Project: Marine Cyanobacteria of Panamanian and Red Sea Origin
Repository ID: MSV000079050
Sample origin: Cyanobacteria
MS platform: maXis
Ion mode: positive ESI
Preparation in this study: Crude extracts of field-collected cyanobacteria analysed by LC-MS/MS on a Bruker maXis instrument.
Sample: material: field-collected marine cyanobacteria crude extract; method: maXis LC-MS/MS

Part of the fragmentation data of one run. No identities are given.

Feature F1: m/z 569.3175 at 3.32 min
123.044 6
277.223 8
296.159 7
301.170 8
309.138 5
328.033 7
365.031 7
500.159 8
569.313 100

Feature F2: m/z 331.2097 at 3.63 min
123.043 8
123.078 7
215.068 8
228.194 9
237.073 9
300.145 8
323.671 9
329.159 19
331.209 100

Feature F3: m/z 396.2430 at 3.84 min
99.027 7
119.083 9
136.032 6
141.037 6
194.098 11
263.147 7
326.188 8
358.215 23
359.223 11
376.230 100
377.233 26
378.229 11
394.242 43
396.239 17

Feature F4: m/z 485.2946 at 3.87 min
111.039 43
186.122 43
239.163 48
245.139 43
319.244 51
412.281 72
430.287 46
448.320 56
449.321 64
466.201 46
466.317 100
467.328 71
470.281 44
483.244 55

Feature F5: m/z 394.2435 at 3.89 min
91.053 6
144.092 7
154.070 7
180.080 6
286.202 6
358.218 22
359.216 8
374.215 7
376.230 100
377.236 17
378.230 9
391.198 6
392.223 21
394.241 68

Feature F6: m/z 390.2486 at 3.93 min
105.069 8
117.071 8
140.051 10
216.113 8
224.122 11
343.192 9
356.202 19
370.225 8
372.238 20
373.195 8
373.238 10
376.228 22
388.230 24
390.245 100

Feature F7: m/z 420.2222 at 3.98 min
97.011 11
105.068 8
114.037 8
121.066 10
140.054 10
149.093 12
151.074 7
154.069 11
181.091 9
208.084 11
402.204 11
404.225 12
418.209 10
420.219 100

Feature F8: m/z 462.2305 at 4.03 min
107.087 7
119.082 9
158.080 13
171.117 9
209.131 15
211.152 7
213.164 11
227.177 9
295.237 7
319.242 16
337.251 31
412.284 100
430.294 55
448.304 9

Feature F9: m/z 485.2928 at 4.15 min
158.080 22
213.161 22
277.194 19
319.238 34
337.252 30
412.284 100
413.268 32
430.293 56
431.298 34
448.307 28
466.314 84
467.309 29
470.285 29
485.287 39

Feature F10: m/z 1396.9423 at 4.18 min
412.284 43
413.289 13
430.294 66
431.298 27
432.305 6
448.307 54
449.308 11
466.315 100
467.319 41
468.325 11
931.624 73
932.629 44
933.630 12
1396.941 7

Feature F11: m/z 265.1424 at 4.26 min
177.051 6
249.144 5
263.124 6
263.162 10
265.141 100

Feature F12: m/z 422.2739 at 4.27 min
131.084 11
152.053 11
372.196 13
372.234 100
373.236 31
374.234 11
376.230 19
377.232 9
388.231 9
390.245 12
404.260 62
405.266 17
420.219 11
422.275 25

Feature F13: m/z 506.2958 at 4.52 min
105.069 6
107.084 7
131.083 7
141.056 5
149.133 5
261.166 5
290.194 5
342.223 9
343.224 6
360.234 41
361.235 6
362.237 6
504.337 4
506.293 100

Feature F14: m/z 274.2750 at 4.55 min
105.067 5
119.085 13
139.135 7
140.142 6
143.085 6
147.116 6
153.074 6
172.121 4
242.066 8
272.176 7
274.273 100

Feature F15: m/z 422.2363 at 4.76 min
103.053 13
152.053 34
163.073 14
194.060 25
208.081 22
370.185 13
372.197 16
372.235 100
377.237 13
388.201 14
390.247 32
404.227 43
408.209 11
422.241 20

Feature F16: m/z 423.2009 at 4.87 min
105.065 11
154.067 7
178.114 7
193.116 7
208.080 9
251.129 7
253.973 7
268.107 12
353.176 7
354.170 8
404.226 14
405.223 8
421.246 14
423.202 100

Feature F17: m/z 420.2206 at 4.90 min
152.051 56
185.076 46
208.074 54
222.090 58
252.110 51
370.182 55
372.204 100
384.212 50
388.191 62
401.218 69
402.207 72
404.221 84
417.236 63
420.225 51

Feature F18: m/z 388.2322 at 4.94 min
105.068 8
119.086 9
140.051 9
145.100 10
149.022 8
152.051 16
157.099 10
166.069 12
342.191 8
356.202 28
357.212 10
358.218 10
373.233 8
388.230 100

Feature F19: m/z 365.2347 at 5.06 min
117.067 9
163.153 8
187.146 13
224.169 9
249.873 9
261.151 10
273.165 8
282.062 9
305.680 9
319.228 10
363.170 10
363.212 18
363.258 10
365.232 100

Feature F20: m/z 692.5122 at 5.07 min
222.184 14
250.180 100
251.184 11
363.265 59
364.267 17
437.194 7
476.349 5
601.413 4
603.448 52
604.451 12
604.514 4
605.450 8

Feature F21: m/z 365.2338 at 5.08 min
117.071 8
133.102 8
141.105 9
162.136 8
176.147 9
224.161 11
257.127 9
305.249 9
315.695 8
351.722 9
353.848 10
358.231 9
363.323 9
365.230 100

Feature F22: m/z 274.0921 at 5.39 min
96.081 34
110.093 11
115.023 8
116.055 8
130.999 11
133.066 9
138.127 13
139.136 100
140.142 40
158.195 9
172.112 12
183.031 9
195.107 13
274.090 39

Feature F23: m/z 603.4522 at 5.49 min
100.111 6
222.186 24
224.160 7
240.130 6
250.180 61
251.185 7
363.261 17
365.230 9
366.240 7
373.221 7
384.714 6
420.284 7
476.349 10
603.448 100

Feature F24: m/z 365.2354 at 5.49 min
234.134 3
245.139 3
250.181 4
282.171 6
305.684 5
307.198 4
316.206 5
336.196 5
337.179 5
342.724 5
351.725 4
352.235 3
363.260 4
365.233 100

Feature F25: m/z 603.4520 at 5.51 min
100.111 10
222.187 17
224.161 9
250.180 45
251.183 9
335.219 7
357.742 6
363.267 15
364.269 9
365.234 6
366.241 5
366.732 6
476.355 7
603.448 100

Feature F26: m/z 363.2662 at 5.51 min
194.093 38
201.099 38
205.122 49
206.102 39
232.138 59
236.128 37
250.180 55
275.154 51
282.170 42
305.684 37
314.178 56
336.192 37
337.180 56
361.236 100

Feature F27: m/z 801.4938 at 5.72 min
385.228 5
401.231 13
453.774 6
490.337 11
523.123 6
701.278 6
732.429 7
770.466 6
783.015 6
801.485 100

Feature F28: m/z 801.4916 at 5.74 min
177.109 6
196.115 7
329.177 6
401.237 4
405.254 9
407.029 7
413.282 4
422.239 6
490.331 14
533.614 6
639.803 6
672.285 6
774.783 6
801.490 100

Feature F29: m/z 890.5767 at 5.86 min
429.240 2
430.254 2
453.762 2
454.274 2
456.309 3
521.240 3
888.355 2
890.573 100

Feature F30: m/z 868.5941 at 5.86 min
182.113 7
210.159 5
222.184 12
223.193 5
250.180 100
251.182 11
363.264 51
364.270 12
589.260 5
589.433 65
590.431 32
591.436 5
674.490 16
675.480 11

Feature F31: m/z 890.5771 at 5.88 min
428.225 2
428.713 2
429.251 3
453.775 6
454.270 4
456.317 1
481.696 2
515.354 1
538.297 2
601.645 2
611.395 1
634.709 1
678.368 2
890.572 100

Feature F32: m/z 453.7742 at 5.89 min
182.115 14
230.118 6
275.173 9
282.156 6
295.191 6
320.183 12
329.187 12
329.898 6
337.179 6
361.185 6
365.233 7
451.303 9
452.230 6
453.773 100

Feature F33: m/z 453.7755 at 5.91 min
139.156 6
210.151 7
246.119 5
265.103 7
295.164 8
320.169 5
329.186 14
329.695 7
334.687 6
372.240 9
393.957 6
418.236 6
439.764 5
453.771 100

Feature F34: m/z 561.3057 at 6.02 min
170.996 6
175.143 4
258.036 5
267.128 7
365.217 5
386.033 5
405.258 5
411.176 6
458.729 5
471.347 5
526.230 5
558.287 10
559.301 7
561.303 100

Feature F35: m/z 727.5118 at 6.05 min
415.143 4
437.208 4
461.733 4
463.118 4
470.319 3
477.093 3
478.325 6
479.229 3
543.294 4
571.223 3
632.009 4
710.667 3
725.447 2
727.509 100

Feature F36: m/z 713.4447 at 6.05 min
140.138 8
379.008 8
402.280 8
403.250 7
447.203 7
447.266 10
581.412 10
625.425 11
701.065 6
710.496 5
711.338 7
713.441 100

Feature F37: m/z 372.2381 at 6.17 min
105.067 13
134.997 8
142.999 8
143.089 8
159.115 10
160.121 9
169.104 12
185.130 10
227.138 8
330.183 9
340.208 100
341.215 31
343.211 8
370.220 12

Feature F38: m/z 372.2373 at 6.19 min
129.074 6
140.050 18
140.140 6
155.085 9
159.117 9
166.071 11
181.091 8
192.080 10
218.101 7
259.149 9
329.203 10
340.210 100
341.212 16
372.238 29

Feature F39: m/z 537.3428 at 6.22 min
109.098 7
127.037 10
200.095 5
211.108 8
325.168 8
403.702 8
507.506 5
535.319 6
537.339 100

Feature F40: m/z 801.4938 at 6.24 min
334.208 4
409.230 4
458.295 4
490.335 9
491.343 5
534.285 4
575.321 3
736.576 4
801.489 100

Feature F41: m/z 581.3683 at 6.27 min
124.043 3
129.099 5
150.065 3
232.099 4
278.283 3
378.753 4
385.240 4
419.786 3
426.241 5
454.228 4
455.224 3
473.222 4
579.410 5
581.364 100

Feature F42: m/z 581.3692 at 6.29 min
200.100 3
223.126 4
317.207 5
318.217 3
344.191 7
454.235 4
471.255 3
477.212 3
565.311 4
578.418 3
579.385 4
581.365 100

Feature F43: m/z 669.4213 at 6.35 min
200.099 3
289.140 4
526.302 4
666.471 3
669.416 100

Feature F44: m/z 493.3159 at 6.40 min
171.058 3
184.074 5
208.096 4
237.219 4
243.116 3
342.389 3
381.192 4
382.192 5
400.778 3
401.157 3
412.912 3
433.039 3
478.319 4
493.313 100

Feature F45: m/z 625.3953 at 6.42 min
165.095 2
208.076 2
214.111 2
234.191 2
243.130 2
330.183 3
386.026 2
420.243 2
481.988 3
606.630 2
621.445 2
622.863 2
623.301 3
625.391 100

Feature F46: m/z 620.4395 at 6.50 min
101.066 12
101.965 13
135.083 13
147.075 17
199.093 14
233.187 27
277.216 17
278.224 12
299.190 19
333.081 14
447.914 14
603.402 41
604.410 32
620.438 100

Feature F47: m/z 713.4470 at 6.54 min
67.864 6
424.176 4
710.506 5
713.442 100

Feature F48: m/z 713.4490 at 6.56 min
233.189 5
385.174 7
399.196 5
713.443 100

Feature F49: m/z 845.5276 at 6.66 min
133.085 3
252.094 4
289.881 4
374.245 2
807.993 5
841.567 6
842.571 3
845.523 100

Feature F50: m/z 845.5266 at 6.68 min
361.245 4
495.145 5
807.994 8
841.583 11
842.574 5
845.521 100

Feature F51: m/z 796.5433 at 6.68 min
114.054 9
133.084 14
162.088 9
165.087 5
228.122 5
233.187 19
277.215 12
278.221 5
309.225 5
419.180 5
494.338 7
539.160 6
779.529 7
796.542 100

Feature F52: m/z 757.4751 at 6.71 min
233.191 1
234.198 1
330.164 1
419.970 1
469.069 1
736.484 1
753.512 3
754.527 3
755.526 1
757.471 100

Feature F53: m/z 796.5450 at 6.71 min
121.066 8
124.986 11
133.085 15
134.095 11
165.096 18
177.119 10
189.231 12
190.087 13
209.119 17
233.192 19
248.184 12
275.136 9
277.209 20
796.541 100

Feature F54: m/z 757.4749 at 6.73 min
131.074 1
133.086 1
183.103 1
233.198 1
234.194 1
310.007 1
447.064 1
483.050 1
507.271 1
736.484 1
753.518 4
754.520 1
755.525 1
757.469 100

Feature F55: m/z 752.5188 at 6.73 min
133.084 9
133.112 4
147.080 6
165.093 6
177.113 5
233.189 17
259.195 4
277.217 12
371.269 4
444.218 4
504.282 4
606.930 4
735.482 11
752.513 100

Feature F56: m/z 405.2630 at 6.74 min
131.089 5
134.093 5
149.035 6
166.034 5
252.988 4
359.246 5
388.229 5
403.239 12
405.259 100

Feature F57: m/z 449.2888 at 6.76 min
128.069 5
136.063 5
152.053 8
186.085 7
194.065 8
207.005 8
291.152 7
337.158 5
372.198 5
401.232 5
404.227 12
405.230 5
406.237 6
449.285 100

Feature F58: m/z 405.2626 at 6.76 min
153.051 5
159.120 5
293.141 7
341.244 6
385.198 6
403.239 14
405.261 100

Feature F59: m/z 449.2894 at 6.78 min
134.077 6
156.074 6
199.093 7
206.999 5
282.249 5
298.082 5
299.822 5
337.162 12
350.162 5
354.185 7
372.197 5
378.200 5
404.229 15
449.287 100

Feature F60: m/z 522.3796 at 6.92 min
173.106 8
184.075 9
236.149 11
255.138 8
341.022 9
368.184 8
467.153 5
507.492 5
516.489 8
522.376 100

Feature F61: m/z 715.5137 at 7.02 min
253.148 6
381.704 7
483.029 5
485.035 9
527.307 7
556.872 5
680.372 5
713.438 6
715.508 100

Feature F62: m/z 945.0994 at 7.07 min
123.028 7
389.110 8
447.068 91
448.074 20
449.063 80
450.062 15
451.060 9
483.043 100
484.045 28
485.042 75
486.043 16
487.037 35
593.691 8
942.521 11

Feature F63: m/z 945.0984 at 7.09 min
353.126 9
427.078 8
447.065 77
448.071 23
449.065 52
450.061 18
451.062 9
483.043 100
484.046 19
485.039 79
486.042 14
487.040 27
941.514 8
943.519 8

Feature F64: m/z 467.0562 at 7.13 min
134.096 59
144.032 19
145.021 37
181.000 38
182.995 33
188.053 25
208.994 39
219.095 100
220.098 49
221.096 32
244.969 37
245.972 28
246.969 79
465.057 21

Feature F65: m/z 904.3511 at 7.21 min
360.287 6
442.291 100
443.198 5
443.294 35
444.219 5
444.299 12
445.250 5
447.067 13
448.067 6
449.063 10
483.034 6
484.045 4
485.041 7
487.041 4

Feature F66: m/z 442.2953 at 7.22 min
92.093 7
165.087 7
278.891 7
351.219 7
360.284 10
378.653 8
427.302 7
442.295 100

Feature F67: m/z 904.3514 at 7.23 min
442.292 100
443.194 9
443.294 35
444.301 4
447.067 20
449.071 6
483.048 7
485.043 13
489.024 5

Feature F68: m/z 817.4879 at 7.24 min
353.216 2
355.250 3
381.716 1
383.227 1
401.229 2
414.273 2
527.324 2
679.386 2
695.373 4
696.383 4
746.446 3
747.459 2
815.506 2
817.482 100

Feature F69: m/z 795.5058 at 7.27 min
114.055 42
134.099 29
162.091 36
185.129 11
190.086 31
220.170 15
244.133 27
247.143 15
275.140 11
309.216 18
485.037 10
493.338 16
521.326 11
795.499 100

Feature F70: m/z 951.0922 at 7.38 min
447.069 47
448.072 17
449.064 100
450.067 22
451.060 34
452.065 11
483.042 31
484.047 12
485.043 95
486.041 28
487.039 65
488.037 34
489.036 24
490.036 12

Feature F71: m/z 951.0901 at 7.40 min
210.990 8
447.064 41
448.069 22
449.064 100
450.065 25
451.060 37
483.043 41
484.047 17
485.040 77
486.046 35
487.037 80
488.038 20
489.036 20
494.277 10

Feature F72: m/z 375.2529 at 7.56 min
129.073 4
227.198 8
345.740 5
373.241 5
375.250 100

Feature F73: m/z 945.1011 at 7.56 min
188.053 6
447.067 93
448.070 19
449.064 62
450.067 17
451.062 14
478.288 8
483.042 100
484.047 29
485.041 95
486.043 24
487.036 31
488.043 6
489.036 5

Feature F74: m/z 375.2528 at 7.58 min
105.073 4
117.067 4
131.082 3
166.085 4
213.089 3
227.201 13
228.205 5
248.993 4
333.866 4
373.231 7
373.743 3
375.251 100

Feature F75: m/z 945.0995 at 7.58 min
427.081 4
447.068 100
448.070 21
449.063 57
450.066 16
451.062 6
483.043 84
484.045 16
485.040 84
486.045 20
487.036 23
488.035 4
489.039 5

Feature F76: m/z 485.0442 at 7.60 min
165.087 14
179.001 19
188.052 19
240.036 13
359.212 33
360.215 15
425.084 17
447.063 100
448.068 20
449.066 73
450.064 22
451.059 16
483.046 63
485.040 66

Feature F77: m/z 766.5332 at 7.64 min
208.993 10
301.144 14
447.066 18
448.069 11
449.062 92
450.064 21
451.062 25
483.043 17
484.046 10
485.039 100
486.043 45
487.037 55
489.032 10
766.531 27

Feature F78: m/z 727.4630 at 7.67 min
197.077 3
203.083 3
209.096 3
267.108 3
274.152 2
375.253 5
376.256 5
451.060 2
463.237 2
483.031 3
485.035 2
486.106 3
727.457 100

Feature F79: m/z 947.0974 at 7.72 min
389.104 6
425.073 7
447.068 54
448.072 21
449.063 52
450.066 13
451.062 13
478.295 7
483.042 63
484.045 18
485.040 100
486.045 17
487.037 29
488.036 8

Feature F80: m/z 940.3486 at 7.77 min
425.088 4
447.069 60
448.070 17
449.064 20
478.293 100
479.295 35
480.296 10
483.044 93
484.049 20
485.040 35
486.044 7
487.032 5

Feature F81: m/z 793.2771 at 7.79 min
219.097 12
331.227 46
332.231 10
333.206 9
447.067 67
448.064 9
449.063 35
450.064 17
483.042 58
484.041 16
485.040 100
486.042 26
487.038 39
488.052 14

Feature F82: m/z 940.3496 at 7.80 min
389.107 5
447.068 80
448.070 13
449.063 28
478.291 11
483.044 100
484.045 20
485.040 39
486.044 5

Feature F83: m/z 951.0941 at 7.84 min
389.107 6
447.068 53
448.069 25
449.065 94
450.067 34
451.062 35
452.064 9
483.044 36
484.044 16
485.041 100
486.044 42
487.038 91
488.039 26
489.034 19

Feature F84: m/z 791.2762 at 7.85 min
173.046 8
268.136 9
331.224 57
375.253 9
376.284 9
447.067 88
449.065 55
450.068 9
451.066 8
483.041 89
484.046 42
485.040 100
486.044 30
487.037 27

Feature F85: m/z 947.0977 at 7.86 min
389.107 8
391.101 5
447.067 78
448.068 20
449.064 82
450.067 19
451.063 16
452.063 5
483.044 84
484.044 23
485.041 100
486.044 26
487.039 41
488.042 7

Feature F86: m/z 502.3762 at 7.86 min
121.063 13
171.061 14
177.111 28
237.154 15
247.205 20
271.152 13
291.235 23
292.228 13
359.205 63
360.211 13
485.345 100
486.350 43
500.390 49
502.377 54

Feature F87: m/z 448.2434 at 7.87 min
183.112 4
321.200 7
331.196 5
348.311 4
443.284 4
446.244 100
446.358 4
448.243 46

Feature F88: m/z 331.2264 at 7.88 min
147.116 4
183.076 7
187.115 5
214.995 5
240.270 4
289.146 8
294.215 5
307.150 6
329.237 4
331.224 100

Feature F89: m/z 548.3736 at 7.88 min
121.062 9
203.177 9
403.233 9
425.216 8
451.242 7
462.295 29
463.300 8
464.314 8
529.371 28
530.379 17
531.379 8
546.256 8
546.396 40
548.370 100

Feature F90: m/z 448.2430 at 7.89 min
321.125 4
446.243 100
448.243 34

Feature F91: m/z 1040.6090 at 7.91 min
396.153 2
463.316 3
528.772 3
529.281 2
567.283 3
874.330 2
1020.633 2
1037.704 2
1040.603 100
